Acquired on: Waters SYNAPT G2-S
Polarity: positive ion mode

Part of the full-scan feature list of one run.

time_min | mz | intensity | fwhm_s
0.68 | 229.047 | 8.5e2 | 2
1.63 | 229.046 | 7.3e2 | 4
2.07 | 171.110 | 1.2e3 | 33
2.40 | 147.008 | 5.5e2 | 3
2.66 | 147.009 | 5.3e2 | 9
2.92 | 229.047 | 1.2e3 | 8
3.23 | 171.110 | 9.1e2 | 9
3.23 | 147.008 | 5.0e2 | 8
3.26 | 229.046 | 8.6e2 | 5
3.42 | 128.952 | 1.4e3 | 5
3.42 | 186.992 | 6.9e2 | 3
3.42 | 104.991 | 5.6e2 | 4
3.54 | 213.073 | 8.9e2 | 8
3.56 | 81.031 | 4.6e2 | 2
3.58 | 139.072 | 1.2e3 | 3
3.58 | 213.087 | 1.1e3 | 4
3.59 | 205.100 | 2.3e3 | 4
3.59 | 73.044 | 8.9e2 | 4
3.59 | 204.100 | 8.3e2 | 4
3.59 | 287.103 | 4.5e2 | 4
3.59 | 212.087 | 4.4e2 | 4
3.59 | 81.032 | 4.6e2 | 3
4.07 | 136.060 | 1.5e3 | 6
4.30 | 147.009 | 7.7e2 | 4
4.41 | 171.110 | 9.9e2 | 5
5.32 | 171.110 | 7.2e2 | 2
5.59 | 171.110 | 5.7e2 | 7
6.10 | 171.110 | 5.8e2 | 5
6.45 | 229.046 | 1.2e3 | 23
7.00 | 171.110 | 4.5e2 | 3
7.29 | 229.047 | 1.6e3 | 30
7.82 | 291.132 | 4.5e2 | 1
8.01 | 291.133 | 5.1e2 | 3
8.10 | 147.009 | 1.2e3 | 18
8.60 | 291.132 | 5.7e2 | 14
9.28 | 447.244 | 4.7e2 | 4
9.46 | 421.229 | 4.9e2 | 8
9.48 | 189.054 | 4.4e2 | 2
9.49 | 447.244 | 5.1e2 | 2
9.51 | 147.009 | 1.2e3 | 5
